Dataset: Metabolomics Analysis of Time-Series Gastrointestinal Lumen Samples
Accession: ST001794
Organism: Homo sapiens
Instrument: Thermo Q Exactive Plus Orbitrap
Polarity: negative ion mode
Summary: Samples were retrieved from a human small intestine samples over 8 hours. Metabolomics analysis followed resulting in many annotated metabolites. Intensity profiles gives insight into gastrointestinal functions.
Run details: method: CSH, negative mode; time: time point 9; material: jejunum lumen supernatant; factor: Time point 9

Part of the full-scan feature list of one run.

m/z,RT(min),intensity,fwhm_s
341.127,11.77,1.9e5,6
226.053,11.77,1.5e5,4
239.059,11.77,8.0e4,4
426.981,11.78,3.5e5,68
224.022,11.78,2.2e5,7
240.105,11.78,1.7e5,11
352.977,11.78,1.7e5,3
166.032,11.79,8.1e5,34
212.126,11.79,5.4e5,2
262.975,11.79,2.9e5,6
141.010,11.79,2.7e5,3
135.034,11.79,2.2e5,2
412.965,11.79,1.9e5,8
468.969,11.79,1.6e5,10
186.038,11.79,9.7e4,9
276.991,11.80,7.7e5,81
344.978,11.80,6.0e5,9
140.985,11.80,3.9e5,10
141.047,11.80,3.0e5,3
194.987,11.80,2.5e5,21
304.210,11.80,1.3e5,5
269.088,11.80,4.0e5,7
239.095,11.80,2.9e5,6
212.927,11.80,2.7e5,3
383.174,11.80,2.4e5,8
363.256,11.80,1.9e5,6
391.150,11.80,8.7e4,5
158.125,11.80,7.4e4,4
465.324,11.81,3.7e5,9
256.082,11.81,3.2e5,7
356.280,11.81,2.5e5,8
212.047,11.81,2.2e5,6
352.212,11.81,2.2e5,3
209.066,11.81,1.9e5,4
245.067,11.81,1.8e5,2
391.424,11.81,8.8e4,5
168.029,11.81,7.4e4,3
212.096,11.82,2.6e5,9
337.235,11.82,2.5e5,8
330.963,11.82,2.2e5,6
216.996,11.82,9.3e4,30
272.095,11.83,2.1e5,6
159.101,11.83,2.1e5,2
391.431,11.83,1.7e5,5
220.995,11.83,1.7e5,6
389.290,11.83,1.7e5,6
578.415,11.83,1.5e5,3
292.191,11.83,1.5e5,2
174.112,11.83,1.4e5,6
230.048,11.84,6.3e5,21
137.026,11.84,2.1e5,7
508.374,11.84,2.0e5,3
173.117,11.84,1.8e5,4
213.019,11.84,1.7e5,6
391.144,11.84,1.5e5,8
417.304,11.84,1.5e5,3
359.030,11.84,8.6e4,4
287.197,11.84,7.3e4,3
891.677,11.84,2.0e5,12
379.267,11.85,3.8e5,32
933.725,11.85,2.0e5,4
276.942,11.85,1.8e5,5
619.460,11.86,4.5e5,11
819.638,11.86,4.4e5,19
777.591,11.86,3.5e5,5
358.945,11.86,2.5e5,3
450.314,11.86,2.5e5,6
463.011,11.86,2.4e5,2
405.303,11.86,2.3e5,8
357.282,11.86,1.9e5,2
843.889,11.86,1.6e5,2
533.405,11.86,1.4e5,7
426.932,11.86,8.9e4,8
332.270,11.86,8.0e4,19
210.931,11.86,7.9e4,18
511.015,11.86,7.7e4,19
154.995,11.87,1.6e5,9
384.970,11.87,1.5e5,10
344.929,11.87,1.7e5,6
211.226,11.88,3.1e5,12
212.926,11.89,2.9e5,6
208.933,11.89,1.6e5,2
185.046,11.89,1.4e5,13
266.962,11.90,2.5e5,3
212.052,11.90,2.0e5,5
314.927,11.90,1.3e5,11
216.996,11.90,8.3e4,13
481.329,11.91,5.2e5,19
212.055,11.91,4.1e5,49
469.264,11.91,3.4e5,13
445.220,11.91,2.0e5,7
115.075,11.91,7.4e4,3
389.289,11.91,7.3e4,3
492.361,11.91,5.3e5,11
1001.804,11.91,2.9e5,2
1116.893,11.91,2.7e5,2
820.640,11.91,2.5e5,3
941.782,11.91,2.1e5,4
262.020,11.91,2.0e5,3
403.305,11.91,1.8e5,3
892.678,11.91,1.5e5,3
375.178,11.91,1.5e5,4
320.970,11.91,8.4e4,7
215.081,11.91,8.2e4,4
448.995,11.91,8.2e4,4
706.554,11.91,8.0e4,9
379.279,11.92,1.4e5,10
274.971,11.92,7.5e4,3
141.022,11.93,2.5e5,5
115.919,11.93,1.5e5,4
1073.843,11.93,1.4e5,5
135.034,11.94,2.9e5,8
137.026,11.94,2.0e5,5
198.974,11.94,1.5e5,9
242.985,11.94,8.2e4,4
409.244,11.94,1.4e5,5
143.990,11.95,1.7e5,2
116.927,11.96,1.3e5,9
157.010,11.96,1.5e5,7
137.034,11.96,8.1e4,4
141.010,11.97,2.2e5,3
279.232,11.97,7.5e4,4
620.462,11.99,2.0e5,2
778.594,11.99,1.8e5,3
795.594,11.99,7.8e4,10
308.951,11.99,7.7e4,3
233.154,12.00,1.4e5,3
215.081,12.00,1.4e5,4
212.099,12.01,2.4e5,5
212.052,12.01,2.2e5,5
213.089,12.01,1.8e5,5
391.317,12.01,1.6e5,9
933.724,12.02,2.2e5,11
394.261,12.02,1.6e5,4
430.968,12.02,1.5e5,7
364.978,12.02,1.4e5,7
423.275,12.03,1.5e5,5
245.067,12.03,7.9e4,10
508.374,12.04,1.7e5,8
391.425,12.04,1.2e5,14
417.304,12.04,1.1e5,4
849.629,12.04,7.6e4,3
213.021,12.06,1.7e5,19
759.617,12.06,7.4e4,7
892.680,12.06,1.4e5,8
777.591,12.07,2.3e5,6
359.152,12.07,1.7e5,3
192.957,12.07,1.6e5,17
380.270,12.07,1.2e5,3
391.149,12.07,7.6e4,10
820.640,12.08,3.2e5,6
1055.870,12.08,3.0e5,13
198.046,12.08,3.0e5,7
885.935,12.08,2.7e5,6
1014.825,12.08,1.8e5,3
441.280,12.08,1.5e5,4
508.984,12.08,1.3e5,5
252.946,12.08,8.2e4,7
942.786,12.08,7.8e4,6
269.088,12.09,2.5e5,10
533.405,12.09,7.8e4,8
156.980,12.09,7.6e4,21
297.242,12.09,7.5e4,6
465.325,12.11,2.5e5,3
1073.842,12.11,2.5e5,2
1001.805,12.11,2.5e5,7
439.282,12.11,2.3e5,6
1013.821,12.11,2.1e5,3
416.953,12.11,1.9e5,6
705.551,12.11,1.9e5,5
123.011,12.11,1.9e5,3
212.099,12.11,1.8e5,5
934.726,12.11,1.8e5,2
306.955,12.11,1.4e5,3
135.034,12.12,2.3e5,8
141.047,12.12,2.2e5,6
137.026,12.12,1.9e5,2
181.053,12.12,1.4e5,5
203.031,12.12,7.9e4,5
341.127,12.12,7.9e4,8
215.080,12.15,1.0e5,6
283.255,12.15,7.6e4,12
334.106,12.15,7.3e4,8
927.982,12.16,2.4e5,3
198.974,12.16,1.7e5,5
482.984,12.16,1.4e5,4
391.317,12.16,1.4e5,3
1115.891,12.18,4.7e5,12
1056.873,12.18,2.1e5,5
394.286,12.19,5.1e5,42
370.243,12.19,2.8e5,13
312.171,12.19,1.8e5,5
444.984,12.19,1.7e5,2
350.962,12.19,1.3e5,3
391.432,12.19,1.2e5,11
198.052,12.19,3.5e5,2
297.152,12.19,3.0e5,33
364.978,12.20,1.3e5,11
393.170,12.20,1.2e5,7
970.030,12.21,2.0e5,5
213.136,12.22,1.5e5,11
368.246,12.22,7.2e5,42
284.267,12.22,5.0e5,45
255.153,12.22,1.7e5,8
220.019,12.23,1.7e5,6
123.007,12.23,7.5e4,36
333.262,12.25,2.1e5,17
287.197,12.25,1.2e5,14
389.290,12.25,1.6e5,6
252.946,12.25,7.8e4,8
157.086,12.27,3.8e5,21
151.039,12.27,1.8e5,10
215.082,12.27,1.2e5,6
292.191,12.27,1.2e5,4
256.235,12.28,6.0e5,38
282.251,12.28,2.6e5,3
417.321,12.28,2.5e5,6
352.212,12.28,2.0e5,24
221.154,12.28,1.8e5,3
311.168,12.28,7.0e5,38
135.034,12.28,2.7e5,15
233.154,12.28,1.7e5,3
1012.077,12.28,1.6e5,3
204.939,12.28,1.4e5,3
450.313,12.28,7.5e4,9
325.183,12.29,6.9e5,36
227.201,12.29,2.3e5,24
265.147,12.29,1.5e5,5
339.199,12.29,1.3e5,5
129.091,12.30,3.0e5,18
241.216,12.31,1.2e5,7
137.026,12.32,1.7e5,20
214.080,12.32,8.2e5,5
1370.133,12.32,1.1e5,8
242.985,12.32,1.1e5,8
141.009,12.33,1.6e5,5
168.029,12.34,1.2e5,5
241.018,12.34,9.5e4,5
212.100,12.36,1.7e5,2
375.178,12.36,1.7e5,4
1025.961,12.37,7.6e5,2
126.091,12.37,4.5e5,36
172.097,12.37,3.0e5,36
199.169,12.37,2.1e5,23
241.106,12.37,1.3e5,6
409.305,12.37,1.1e5,12
273.978,12.37,1.1e5,4
181.053,12.39,1.4e5,5
388.270,12.39,1.1e5,5
290.175,12.39,2.1e5,22
1371.135,12.39,1.3e5,9
357.283,12.39,1.3e5,5
146.023,12.39,1.1e5,15
348.230,12.40,1.3e5,7
1138.216,12.41,9.9e4,2
129.054,12.42,2.6e5,22
119.945,12.42,1.5e5,4
115.075,12.42,1.3e5,5
116.971,12.43,5.9e5,38
171.101,12.43,5.5e5,58
135.044,12.43,1.4e5,6
274.180,12.44,3.1e5,20
158.125,12.44,1.2e5,3
354.264,12.44,1.2e5,22
287.197,12.44,1.1e5,6
332.235,12.44,1.0e5,5
143.990,12.46,1.9e5,12
196.024,12.46,1.8e5,26
287.114,12.46,1.5e5,3
140.107,12.46,1.1e5,11
171.138,12.46,3.3e5,47
339.199,12.46,1.5e5,4
185.117,12.46,1.4e5,8
370.258,12.46,1.3e5,11
212.096,12.48,2.5e5,10
143.070,12.48,1.8e5,10
215.081,12.48,1.1e5,8
356.280,12.49,3.1e5,37
136.990,12.49,2.3e5,13
123.011,12.49,2.3e5,21
465.325,12.49,1.9e5,13
213.014,12.49,1.5e5,6
203.031,12.49,1.3e5,6
118.028,12.49,2.6e5,49
252.946,12.49,1.1e5,7
211.928,12.50,7.7e5,26
157.086,12.50,3.9e5,21
326.187,12.50,1.6e5,2
297.243,12.50,1.2e5,5
619.461,12.50,1.2e5,2
186.112,12.51,6.6e5,38
365.266,12.51,2.6e5,19
270.942,12.51,1.6e5,6
425.337,12.51,1.5e5,2
150.000,12.51,1.5e5,6
269.248,12.51,1.4e5,7
292.191,12.51,1.2e5,3
341.126,12.51,1.2e5,4
263.949,12.52,3.8e5,18
337.235,12.52,2.8e5,35
372.274,12.52,2.4e5,29
213.089,12.52,1.6e5,11
138.018,12.52,1.5e5,19
339.199,12.52,1.3e5,3
159.101,12.53,4.6e5,28
129.091,12.53,3.6e5,22
236.104,12.53,1.5e5,3
328.167,12.53,1.5e5,6
324.921,12.53,1.3e5,11
146.964,12.53,1.1e5,6
212.931,12.53,1.1e5,7
215.067,12.53,9.4e4,7
118.968,12.53,2.7e5,34
393.170,12.53,1.1e5,6
213.925,12.55,2.7e5,17
115.919,12.56,1.9e5,3
254.100,12.56,1.2e5,10
242.175,12.56,1.2e5,8
461.366,12.56,1.1e5,13
184.097,12.56,2.1e5,6
619.460,12.56,1.2e5,7
304.212,12.56,9.5e4,7
239.089,12.56,9.3e4,32
409.290,12.57,7.2e5,19
116.971,12.57,6.4e5,15
280.978,12.57,3.9e5,50
212.052,12.58,2.0e5,17
215.081,12.58,1.2e5,4
150.000,12.59,1.4e5,5
268.116,12.59,1.4e5,6
240.982,12.59,1.1e5,9
273.181,12.59,7.7e4,6
225.110,12.59,3.0e5,29
294.179,12.59,2.9e5,20
174.112,12.59,1.8e5,11
232.169,12.59,1.8e5,5
233.154,12.59,1.7e5,2
241.019,12.59,1.7e5,8
483.327,12.59,1.4e5,2
338.936,12.59,1.4e5,6
137.034,12.59,1.3e5,5
819.638,12.59,1.3e5,6
212.014,12.60,7.9e5,5
144.110,12.60,2.0e5,14
212.048,12.60,1.9e5,5
282.975,12.60,1.7e5,12
265.946,12.60,1.5e5,7
226.144,12.60,1.4e5,15
492.361,12.60,1.4e5,5
132.055,12.60,1.3e5,2
145.086,12.62,2.8e5,13
119.024,12.62,1.2e5,4
287.968,12.62,9.3e4,8
160.096,12.62,1.3e5,3
334.949,12.63,2.5e5,8
198.974,12.63,2.4e5,10
322.021,12.63,1.8e5,5
137.026,12.63,1.7e5,5
240.160,12.63,1.7e5,2
245.983,12.63,1.5e5,6
155.070,12.63,1.5e5,4
458.940,12.63,1.1e5,6
320.970,12.63,9.8e4,9
121.028,12.64,4.1e5,46
118.968,12.64,2.9e5,6
212.099,12.64,2.1e5,8
266.962,12.64,1.9e5,6
213.137,12.65,9.4e4,4
215.081,12.65,8.0e4,4
286.035,12.66,1.8e5,4
212.055,12.66,3.3e5,21
131.070,12.66,1.6e5,3
370.032,12.66,1.4e5,3
148.112,12.66,1.4e5,3
406.923,12.66,1.1e5,6
286.111,12.67,8.0e5,33
346.066,12.67,2.8e5,8
183.032,12.67,2.5e5,3
198.047,12.67,1.5e5,2
216.933,12.67,1.4e5,3
226.090,12.68,5.3e5,25
134.046,12.68,3.7e5,5
379.267,12.68,3.6e5,2
145.086,12.68,3.2e5,4
266.046,12.68,1.1e5,3
173.080,12.68,1.0e5,3
348.965,12.69,4.2e5,11
173.117,12.69,3.8e5,18
215.003,12.69,3.4e5,3
269.088,12.69,3.3e5,7
273.978,12.69,2.7e5,5
285.999,12.69,2.1e5,2
416.952,12.69,2.1e5,5
294.986,12.69,2.0e5,5
240.105,12.69,1.9e5,5
312.013,12.69,1.7e5,3
300.125,12.69,1.2e5,6
576.972,12.70,5.6e5,1
494.969,12.70,5.2e5,2
412.966,12.70,4.9e5,1
